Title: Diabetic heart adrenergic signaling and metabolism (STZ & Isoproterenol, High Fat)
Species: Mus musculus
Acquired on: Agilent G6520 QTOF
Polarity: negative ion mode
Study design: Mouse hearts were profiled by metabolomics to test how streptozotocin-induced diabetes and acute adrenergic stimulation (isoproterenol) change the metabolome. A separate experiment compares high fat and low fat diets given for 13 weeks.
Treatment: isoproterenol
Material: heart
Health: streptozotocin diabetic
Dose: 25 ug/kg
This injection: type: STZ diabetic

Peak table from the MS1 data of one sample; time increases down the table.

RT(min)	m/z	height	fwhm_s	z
2.98	250.139	1.5e3	6	-
2.98	300.192	1.2e3	13	-
2.98	1003.557	9.9e2	9	1
2.98	439.263	8.5e2	5	-
3.00	321.202	2.9e3	9	1
3.00	886.537	2.1e3	27	-
3.00	522.249	1.7e3	14	-
3.00	177.160	1.3e3	9	-
3.00	520.246	9.2e2	14	-
3.02	307.188	3.3e3	9	-
3.02	241.067	2.7e3	11	-
3.02	381.230	2.5e3	10	1
3.02	839.472	1.9e3	10	-
3.02	959.954	1.4e3	47	-
3.02	298.177	1.2e3	7	-
3.02	840.486	1.0e3	15	-
3.02	305.061	1.0e3	8	-
3.02	483.296	7.8e2	7	-
3.03	337.197	3.3e3	8	1
3.03	534.227	1.9e3	13	1
3.03	425.246	1.7e3	7	1
3.03	817.611	1.3e3	16	-
3.03	253.211	9.3e2	37	-
3.05	536.235	2.4e3	13	1
3.05	285.093	2.1e3	33	1
3.05	862.506	2.1e3	29	1
3.05	816.512	2.0e3	8	-
3.05	494.233	1.6e3	13	-
3.05	512.224	1.1e3	15	-
3.05	218.982	7.9e2	8	-
3.07	450.286	2.0e3	7	-
3.07	469.282	8.8e2	8	-
3.07	233.070	8.1e2	47	-
3.07	359.111	7.8e2	38	-
3.08	815.469	2.6e3	11	-
3.08	367.217	2.5e3	12	-
3.08	168.985	1.8e3	11	-
3.08	454.129	1.4e3	19	-
3.08	465.124	1.1e3	5	-
3.08	324.041	8.8e2	6	-
3.08	485.269	8.2e2	12	-
3.08	483.304	7.9e2	16	-
3.10	263.110	2.8e3	38	-
3.10	323.182	1.9e3	7	-
3.10	474.250	1.6e3	10	-
3.10	411.233	1.1e3	11	-
3.10	272.161	9.5e2	11	-
3.10	530.287	8.6e2	28	-
3.10	455.262	8.4e2	11	-
3.12	510.226	2.7e3	15	-
3.12	248.968	1.2e3	21	-
3.12	305.057	8.5e2	5	-
3.12	554.225	8.4e2	8	-
3.13	289.133	2.1e3	46	-
3.13	506.310	1.0e3	17	-
3.15	397.216	2.3e3	9	-
3.15	407.150	1.2e3	56	-
3.15	887.540	1.1e3	29	-
3.15	441.239	1.1e3	12	-
3.17	318.979	2.1e3	6	-
3.17	289.051	1.2e3	7	-
3.17	494.312	1.1e3	17	-
3.18	213.119	3.7e3	42	1
3.18	208.066	9.3e2	69	-
3.20	349.197	3.0e3	9	-
3.20	168.062	2.8e3	34	1
3.20	588.417	2.0e3	12	1
3.20	869.510	1.6e3	15	-
3.22	1186.121	9.4e2	9	-
3.23	843.497	2.7e3	16	1
3.23	912.518	1.7e3	21	-
3.23	269.049	1.2e3	49	-
3.25	60.992	1.3e3	32	-
3.25	937.558	1.2e3	26	-
3.25	870.540	9.1e2	31	-
3.28	590.432	2.3e3	18	1
3.28	383.134	1.9e3	10	1
3.28	913.517	1.1e3	18	-
3.28	938.544	9.8e2	11	-
3.30	268.976	3.1e3	10	-
3.30	446.325	3.0e3	13	-
3.30	936.554	1.5e3	29	-
3.30	443.117	1.5e3	7	-
3.31	560.422	1.2e3	12	1
3.31	460.334	1.0e3	10	-
3.31	870.531	9.8e2	7	-
3.31	845.515	9.6e2	14	-
3.33	303.201	1.4e3	8	-
3.33	670.574	8.4e2	40	-
3.33	399.109	8.3e2	15	-
3.35	418.289	1.8e3	10	1
3.35	445.359	1.7e3	34	-
3.35	176.041	1.4e3	81	-
3.36	371.114	1.4e3	12	-
3.36	762.494	8.1e2	43	-
3.38	278.049	7.8e2	13	-
3.40	434.228	2.9e3	11	1
3.40	309.140	2.7e3	10	-
3.40	850.490	2.0e3	32	-
3.40	474.350	1.3e3	14	1
3.40	593.357	1.1e3	59	-
3.40	289.056	1.0e3	32	-
3.40	846.540	1.0e3	10	-
3.40	836.527	9.9e2	35	-
3.40	764.501	9.6e2	48	-
3.41	369.111	4.2e3	75	-
3.41	888.522	1.7e3	32	1
3.41	184.013	1.2e3	20	-
3.41	375.319	7.8e2	31	-
3.43	812.496	1.4e3	68	-
3.43	776.521	8.0e2	13	-
3.45	283.025	2.1e3	8	-
3.45	335.053	8.5e2	9	-
3.46	389.246	3.1e3	13	-
3.46	319.001	1.8e3	66	-
3.46	205.047	1.5e3	26	-
3.46	247.044	1.1e3	15	-
3.46	743.472	9.5e2	13	1
3.46	851.490	9.0e2	24	-
3.48	242.072	2.8e3	39	-
3.48	307.152	1.9e3	11	-
3.48	151.057	1.8e3	58	-
3.48	355.105	9.3e2	10	-
3.50	275.162	3.0e3	12	-
3.50	410.225	1.2e3	9	-
3.50	846.555	1.0e3	13	-
3.50	410.139	9.8e2	31	-
3.50	640.527	8.6e2	30	-
3.50	637.192	8.4e2	17	-
3.50	499.273	7.8e2	15	-
3.51	283.024	2.5e3	42	-
3.51	323.160	1.9e3	12	-
3.51	912.546	1.9e3	20	-
3.51	874.542	1.3e3	24	-
3.51	818.621	1.2e3	10	-
3.51	248.966	7.9e2	12	-
3.53	409.300	2.9e3	13	1
3.53	801.491	1.7e3	17	1
3.53	914.534	1.3e3	22	-
3.53	555.146	1.0e3	46	-
3.53	223.096	1.0e3	16	-
3.53	630.462	8.7e2	19	-
3.55	821.513	3.8e3	25	-
3.55	838.517	3.6e3	33	-
3.55	258.068	2.3e3	39	-
3.55	872.551	1.3e3	53	-
3.55	364.229	1.0e3	6	-
3.55	547.159	9.8e2	38	-
3.55	900.544	9.2e2	7	-
3.55	620.583	8.6e2	27	-
3.55	492.335	7.9e2	21	-
3.56	589.456	2.3e3	18	-
3.56	822.526	1.9e3	25	-
3.56	863.536	1.3e3	36	-
3.58	384.213	1.3e3	11	-
3.58	471.071	8.1e2	42	-
3.60	222.093	2.7e3	55	-
3.60	818.508	2.0e3	22	-
3.60	839.517	2.0e3	33	-
3.60	271.099	1.5e3	26	-
3.60	442.124	1.2e3	6	-
3.60	375.322	1.0e3	13	-
3.60	125.023	9.9e2	29	-
3.60	110.033	8.0e2	39	-
3.60	813.497	7.8e2	30	-
3.61	283.129	1.6e3	11	-
3.61	383.288	1.5e3	9	-
3.61	315.129	1.1e3	10	-
3.61	381.270	9.9e2	12	-
3.63	309.146	1.5e3	21	-
3.63	212.081	1.2e3	15	-
3.63	776.501	8.7e2	11	-
3.65	785.496	2.3e3	12	1
3.65	817.615	1.9e3	35	1
3.65	341.157	1.2e3	7	-
3.65	260.065	1.0e3	31	-
3.68	114.027	3.0e3	30	-
3.68	209.080	2.7e3	13	-
3.68	862.539	2.2e3	38	-
3.68	385.299	1.2e3	14	-
3.68	407.153	9.2e2	16	-
3.68	360.213	8.2e2	6	-
3.70	311.153	2.5e3	23	-
3.70	180.054	8.4e2	10	-
3.71	243.059	1.8e3	29	-
3.71	479.167	1.1e3	29	-
3.71	212.084	1.0e3	19	-
3.71	986.580	9.6e2	22	-
3.71	188.041	8.5e2	18	-
3.73	285.091	2.0e3	44	-
3.75	343.256	2.8e3	18	1
3.75	822.532	1.2e3	14	-
3.75	132.089	1.0e3	21	-
3.75	401.158	7.8e2	13	-
3.76	409.228	2.4e3	15	-
3.76	135.114	1.9e3	15	-
3.76	361.301	1.1e3	10	-
3.76	299.251	1.0e3	14	-
3.78	229.191	3.0e3	16	1
3.78	175.145	1.6e3	16	-
